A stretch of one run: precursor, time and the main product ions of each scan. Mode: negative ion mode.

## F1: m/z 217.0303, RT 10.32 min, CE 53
strong (>30%): 69.5418 96.0028 172.2998 78.4028 56.7969 56.6001 66.9186

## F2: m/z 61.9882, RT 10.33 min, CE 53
strong (>30%): 61.9883

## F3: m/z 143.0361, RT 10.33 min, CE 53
strong (>30%): 81.5611 86.0726 126.2415 112.5378 60.8125 56.7243 55.2358

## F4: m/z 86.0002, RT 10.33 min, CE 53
strong (>30%): 86.0001
medium (5-30%): 81.3807 61.0032 60.7391 59.0154

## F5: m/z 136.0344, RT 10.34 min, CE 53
strong (>30%): 136.0343 76.0124 75.0091
medium (5-30%): 78.9908 51.0444

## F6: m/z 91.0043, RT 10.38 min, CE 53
strong (>30%): 82.8573 88.6940 51.7636 58.1817

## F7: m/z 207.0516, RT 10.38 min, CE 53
strong (>30%): 161.0463 87.0096 73.0296 101.9595

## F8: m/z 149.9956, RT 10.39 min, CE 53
strong (>30%): 149.9958 106.0060 134.7673 74.1975 100.9168 62.7800

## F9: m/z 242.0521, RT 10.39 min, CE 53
strong (>30%): 61.9882
medium (5-30%): 69.6035 138.9662 129.1537 96.5621 60.4372 52.2289 57.2431

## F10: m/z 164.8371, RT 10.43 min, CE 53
strong (>30%): 164.8369
medium (5-30%): 113.0881 84.0970 72.8312 68.3879

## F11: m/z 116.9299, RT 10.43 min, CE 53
strong (>30%): 116.9301 99.9269 73.0299
medium (5-30%): 99.0103 81.0574

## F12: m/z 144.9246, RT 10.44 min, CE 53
strong (>30%): 72.6474 86.4031 79.2516 112.9589

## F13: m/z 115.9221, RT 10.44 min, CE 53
strong (>30%): 106.0913 65.0015 70.8805

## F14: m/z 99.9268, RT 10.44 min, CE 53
strong (>30%): 85.1025 79.3275 62.1838

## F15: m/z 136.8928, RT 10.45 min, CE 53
strong (>30%): 93.0354
medium (5-30%): 87.0411

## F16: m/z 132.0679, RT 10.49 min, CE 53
strong (>30%): 132.0678 91.9768 112.0419
medium (5-30%): 75.0360

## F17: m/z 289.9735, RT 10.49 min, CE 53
strong (>30%): 56.1633 231.3758 248.9554 113.6037 92.7642 53.2732 66.0753

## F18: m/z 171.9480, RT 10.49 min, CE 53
strong (>30%): 91.9739 145.7380 141.6740 81.2308 101.6207 83.6992 73.8169 55.5552 68.2840 82.8386

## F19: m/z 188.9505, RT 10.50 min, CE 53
strong (>30%): 91.9736 101.2783 70.6274 62.8717 53.1938

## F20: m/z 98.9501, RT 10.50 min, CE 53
strong (>30%): 98.9501
medium (5-30%): 82.9548 74.8582 55.2351 72.7996 74.2774 59.5156

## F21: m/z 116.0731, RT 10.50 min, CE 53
strong (>30%): 116.0732
medium (5-30%): 102.3377 87.3887 71.9401

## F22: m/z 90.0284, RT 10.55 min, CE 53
strong (>30%): 90.0286
weak (<5%): 82.6821 55.3368 71.4323

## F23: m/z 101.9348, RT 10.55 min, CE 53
strong (>30%): 89.0288 73.4824 59.1017 77.8648 54.3609 52.1461 50.8229 51.3552

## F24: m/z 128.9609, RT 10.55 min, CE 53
strong (>30%): 84.9436 91.9765 111.9817

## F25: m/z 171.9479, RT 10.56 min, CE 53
strong (>30%): 155.9482 61.9882 91.9756 100.9894 151.8621 99.0170

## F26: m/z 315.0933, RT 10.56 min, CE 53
strong (>30%): 75.0091 135.0315 91.9737 62.0046

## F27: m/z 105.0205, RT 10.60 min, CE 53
strong (>30%): 105.0206 72.9934 59.0136
medium (5-30%): 75.0088 91.9748 85.9845 71.9090 89.0533 73.9952 83.0794

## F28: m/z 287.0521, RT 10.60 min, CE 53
strong (>30%): 111.0217
medium (5-30%): 54.9448 138.4085 61.4556 68.7212 53.1087 56.1054 54.1877

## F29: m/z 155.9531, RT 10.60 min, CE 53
strong (>30%): 57.9756
medium (5-30%): 70.4919 64.7892 50.5745 69.5343

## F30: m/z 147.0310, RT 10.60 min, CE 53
strong (>30%): 61.9882
medium (5-30%): 87.9260 107.9468 86.2381 60.6715 53.8506

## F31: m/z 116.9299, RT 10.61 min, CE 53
strong (>30%): 59.0137 72.9935 84.0228

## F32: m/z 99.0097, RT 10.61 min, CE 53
strong (>30%): 99.0097 66.9152 75.0070

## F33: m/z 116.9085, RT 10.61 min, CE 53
strong (>30%): 99.9264 73.0296 71.0503 105.8456 91.9756 59.0136 106.8520 69.0354 90.0716

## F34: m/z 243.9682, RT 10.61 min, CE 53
strong (>30%): 91.9744 143.4111 53.6823 124.6556 56.9219 55.6304 63.2593

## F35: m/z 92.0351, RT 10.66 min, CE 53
strong (>30%): 92.0353
medium (5-30%): 84.6154 88.4867 74.3827
weak (<5%): 82.7501 64.4669

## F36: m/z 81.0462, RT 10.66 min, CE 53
strong (>30%): 81.0462
weak (<5%): 60.8485

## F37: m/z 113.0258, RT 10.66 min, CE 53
strong (>30%): 68.9957 85.0301
medium (5-30%): 113.0257 57.0344 55.0186

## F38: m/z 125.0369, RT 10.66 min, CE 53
strong (>30%): 81.0462 122.1351
medium (5-30%): 103.3415 55.2366

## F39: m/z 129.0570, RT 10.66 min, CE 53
strong (>30%): 84.9438 75.9104 57.1319 61.5785 70.4833 60.3527

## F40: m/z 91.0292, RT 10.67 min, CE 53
strong (>30%): 91.0289 83.4955 57.8147 54.7404 51.5585

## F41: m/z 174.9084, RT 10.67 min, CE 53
strong (>30%): 74.1773 78.9183 71.2772 61.3262 73.6920 96.9041 60.3613 59.5546 52.6598 55.4616

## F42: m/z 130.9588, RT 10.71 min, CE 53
strong (>30%): 92.9589 91.9737 99.0785 121.9873 81.9058 77.9358 85.0299 65.0055 129.1716 129.0086 98.9958 61.9924 98.0881 88.0432

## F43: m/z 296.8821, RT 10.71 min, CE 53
strong (>30%): 128.9611
medium (5-30%): 82.8237 153.5029 58.8821 56.3650 67.6681 61.8161

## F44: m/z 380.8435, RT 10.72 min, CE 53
strong (>30%): 128.9610 212.9221
medium (5-30%): 296.8813 226.9160

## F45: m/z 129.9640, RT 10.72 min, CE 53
strong (>30%): 80.0498 63.4057 75.3418 63.1373 73.0956 78.4764 61.1984 116.2931

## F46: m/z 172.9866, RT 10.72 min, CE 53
strong (>30%): 89.0251
medium (5-30%): 73.8802 93.1513 50.0432 66.2191

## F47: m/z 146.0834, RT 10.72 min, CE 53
strong (>30%): 59.0137
medium (5-30%): 146.0837 133.8960 121.8322
weak (<5%): 77.0766

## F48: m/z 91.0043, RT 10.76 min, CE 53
strong (>30%): 89.0819

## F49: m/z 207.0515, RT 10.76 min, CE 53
strong (>30%): 91.9747 149.6766 146.7772 109.1652 54.6082 109.0429 196.0656 51.3968 63.1011
medium (5-30%): 55.8641

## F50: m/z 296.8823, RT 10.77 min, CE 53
strong (>30%): 91.9762 128.9602 80.1345 228.4073 54.1350
medium (5-30%): 76.8025 69.7985 53.5199

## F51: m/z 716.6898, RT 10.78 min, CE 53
strong (>30%): 128.9610 380.8432 464.8052 548.7649 296.8822
medium (5-30%): 91.9718 91.9776 143.8562 301.0202 232.9470

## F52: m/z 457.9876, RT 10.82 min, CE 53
strong (>30%): 91.9727 79.0904 170.1566 282.8500 142.0492
medium (5-30%): 59.9343

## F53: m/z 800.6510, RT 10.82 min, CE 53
strong (>30%): 128.9608 91.9755
medium (5-30%): 548.7664 380.8452 464.8059 296.8815 632.7241 262.9182 586.8237 57.9852

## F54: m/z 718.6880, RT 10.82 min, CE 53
strong (>30%): 128.9610 466.8043
medium (5-30%): 380.8460 130.9591 550.7646 318.3888 382.8394 298.8769 394.9553 548.7658 91.9727

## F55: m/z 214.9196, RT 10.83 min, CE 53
strong (>30%): 91.9766 91.9713
medium (5-30%): 77.3728 186.4299 62.3731 139.4378 100.5753 108.6489 95.6348 78.6019 111.4318 85.6268

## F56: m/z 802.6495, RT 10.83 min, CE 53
strong (>30%): 128.9610 464.8034
medium (5-30%): 550.7661 466.8025 547.6411 265.0719 402.1896 606.3678 82.0090

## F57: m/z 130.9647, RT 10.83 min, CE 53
strong (>30%): 91.9739 85.0667 52.0394

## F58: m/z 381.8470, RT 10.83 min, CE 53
strong (>30%): 91.9730 80.6744 118.3548 157.6774 123.0905 172.9149

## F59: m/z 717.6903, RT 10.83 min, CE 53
strong (>30%): 91.9770 91.9714 668.9522 354.7428 149.9742 385.1916 128.9606 128.9827 53.0685 69.9299

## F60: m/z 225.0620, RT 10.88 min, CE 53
strong (>30%): 91.9765 57.8244 80.4970 72.7787 63.4467

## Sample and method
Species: Rattus norvegicus
Instrument: Thermo Q Exactive Orbitrap
Dose: 15 mg/kg/day
Treatment: fluoxetine
Time: 3 weeks treatment
Material: serum
Health: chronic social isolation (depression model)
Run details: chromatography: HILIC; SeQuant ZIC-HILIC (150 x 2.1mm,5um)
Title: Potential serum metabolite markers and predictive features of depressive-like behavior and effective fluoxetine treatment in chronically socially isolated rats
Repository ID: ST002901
